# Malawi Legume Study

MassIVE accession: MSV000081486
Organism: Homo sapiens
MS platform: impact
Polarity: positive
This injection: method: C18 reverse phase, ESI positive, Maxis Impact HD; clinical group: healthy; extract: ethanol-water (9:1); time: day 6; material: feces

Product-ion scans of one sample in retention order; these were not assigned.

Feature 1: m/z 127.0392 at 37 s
83.0858 (4)  84.9595 (23)  85.9626 (2)  103.9464 (2)  105.0198 (3)  108.0402 (2)  112.0286 (2)  120.9803 (2)
125.0198 (3)  127.0386 (100)

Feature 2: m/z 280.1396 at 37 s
104.0513 (18)  106.0471 (14)  116.0685 (74)  130.0474 (21)  133.0326 (29)  136.0766 (100)  150.0589 (55)  151.0641 (17)
262.0726 (19)  263.0774 (16)

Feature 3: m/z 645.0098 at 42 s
216.8486 (27)  260.9349 (27)  291.0611 (32)  335.0186 (31)  337.1038 (73)  343.8094 (26)  345.9156 (29)  509.3839 (27)
642.2735 (29)  645.0082 (100)

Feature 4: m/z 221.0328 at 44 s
84.9628 (12)  117.0690 (9)  118.0629 (11)  148.0050 (8)  175.1548 (7)  176.1075 (100)  177.1208 (12)  186.9341 (6)
203.1082 (7)  221.0340 (8)

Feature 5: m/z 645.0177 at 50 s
204.0856 (53)  208.9433 (53)  275.9281 (55)  328.0951 (71)  333.9567 (58)  337.1057 (100)  407.2305 (62)  466.4873 (56)
566.1654 (56)  645.0143 (100)

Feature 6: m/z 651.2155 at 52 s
200.1417 (9)  211.0280 (9)  238.0709 (9)  337.1045 (100)  338.1068 (18)  384.0112 (9)  425.9826 (12)  429.1319 (10)
467.5243 (10)  502.1516 (13)

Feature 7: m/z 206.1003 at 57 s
118.0647 (12)  132.0802 (6)  144.0795 (9)  146.0603 (32)  147.0632 (4)  159.0932 (7)  188.0704 (100)  189.0746 (9)

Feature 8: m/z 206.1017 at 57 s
118.0648 (9)  142.0644 (4)  144.0803 (10)  146.0610 (38)  159.0909 (6)  170.0606 (5)  188.0707 (100)  189.0743 (15)

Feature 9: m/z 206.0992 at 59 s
118.0641 (12)  132.0816 (5)  143.0724 (5)  144.0795 (8)  146.0598 (43)  159.0933 (7)  170.0579 (6)  188.0709 (100)
189.0736 (12)

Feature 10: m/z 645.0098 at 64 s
302.9407 (57)  355.2346 (53)  368.0274 (47)  392.0921 (50)  397.1589 (72)  413.9775 (57)  454.8693 (59)  462.8922 (50)
467.0834 (53)  645.0037 (100)

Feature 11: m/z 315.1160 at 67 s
105.0360 (12)  116.0700 (4)  135.0844 (5)  149.0603 (100)  150.0639 (12)  199.1426 (5)

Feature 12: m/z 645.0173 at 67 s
99.0491 (22)  140.0687 (14)  234.8675 (17)  340.9395 (14)  366.8991 (17)  395.0826 (23)  399.0927 (13)  479.9756 (16)
547.1317 (14)  645.0101 (100)

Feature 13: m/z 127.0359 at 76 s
81.0364 (9)  82.0668 (4)  84.9607 (42)  102.9685 (5)  108.0434 (5)  109.0243 (5)  115.9470 (5)  120.9749 (5)
124.0535 (6)  127.0380 (100)

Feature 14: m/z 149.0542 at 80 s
77.0365 (35)  84.9572 (40)  105.0151 (40)  105.0325 (100)  116.9669 (48)  122.0132 (35)  127.0160 (45)  131.0494 (34)
132.1035 (74)  138.0109 (40)

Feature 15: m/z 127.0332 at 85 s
84.0419 (12)  84.9600 (100)  97.9861 (13)  102.9717 (22)  110.0314 (10)

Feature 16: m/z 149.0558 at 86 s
88.0745 (5)  90.0384 (6)  105.0087 (6)  105.0318 (6)  120.0731 (6)  125.0335 (6)  129.0219 (6)  131.9853 (4)
135.0463 (8)  149.0598 (100)

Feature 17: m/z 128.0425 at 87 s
82.0640 (41)  99.0436 (41)  101.0401 (55)  108.9852 (47)  109.0481 (47)  128.0428 (100)

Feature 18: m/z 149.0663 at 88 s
81.0384 (29)  92.0492 (20)  105.0345 (100)  120.0227 (21)  132.0040 (20)  132.0433 (16)  140.0290 (21)  140.9474 (14)

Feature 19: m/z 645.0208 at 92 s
144.0272 (60)  172.9532 (56)  264.0117 (65)  362.4232 (93)  433.4208 (65)  456.4283 (63)  486.9809 (65)  557.9225 (81)
611.7717 (63)  641.0458 (100)

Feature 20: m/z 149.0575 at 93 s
84.9579 (7)  105.0325 (12)  118.9993 (5)  130.0892 (4)  131.0861 (3)  133.0699 (5)  149.0590 (100)

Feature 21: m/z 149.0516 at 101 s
84.9593 (22)  103.0360 (23)  104.0218 (26)  105.0337 (100)  113.0157 (19)  118.0325 (20)  126.0249 (31)  130.0071 (22)
132.0332 (25)  146.0336 (23)

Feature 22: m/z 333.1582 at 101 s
105.0339 (19)  149.0582 (100)  189.0062 (11)  244.2349 (11)  250.9942 (11)  256.0495 (11)  264.9408 (11)  317.1224 (14)
318.1434 (12)  333.1558 (39)

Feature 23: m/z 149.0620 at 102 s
79.0176 (6)  88.0224 (7)  97.0282 (10)  102.0588 (5)  105.0195 (6)  105.0359 (7)  120.0686 (5)  130.0457 (5)
132.0034 (5)  149.0599 (100)

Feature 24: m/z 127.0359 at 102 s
79.0182 (9)  80.0516 (5)  84.9603 (24)  86.9565 (6)  99.0456 (6)  109.0133 (6)  120.9778 (4)  121.0037 (8)
127.0397 (100)

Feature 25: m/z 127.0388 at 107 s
84.9594 (9)  88.0224 (4)  97.0297 (4)  102.9705 (19)  127.0388 (100)

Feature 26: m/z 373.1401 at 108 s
139.0231 (7)  227.0635 (9)  230.1130 (10)  243.0775 (13)  301.1255 (6)  303.0909 (8)  329.0544 (8)  349.0048 (6)
357.6863 (9)  373.1391 (100)

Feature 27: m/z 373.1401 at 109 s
97.1005 (5)  118.0880 (6)  179.0087 (6)  211.0294 (5)  227.1816 (5)  232.0293 (5)  243.0712 (6)  275.0020 (6)
367.0179 (5)  373.1419 (100)

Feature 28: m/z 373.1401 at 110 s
140.0318 (4)  177.0533 (4)  204.9904 (5)  229.0370 (3)  243.0765 (5)  256.1359 (4)  351.8521 (4)  353.9688 (5)
355.1234 (5)  373.1405 (100)

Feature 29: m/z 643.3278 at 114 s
128.0927 (49)  252.1488 (58)  299.9410 (55)  312.1993 (51)  314.1695 (52)  491.8507 (52)  517.4858 (62)  537.1342 (57)
602.0298 (100)  641.0049 (55)

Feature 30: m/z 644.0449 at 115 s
138.0530 (57)  199.1070 (66)  217.1139 (57)  407.7882 (70)  439.8706 (55)  483.9731 (64)  507.0641 (68)  572.1896 (57)
641.0026 (100)  641.5036 (64)
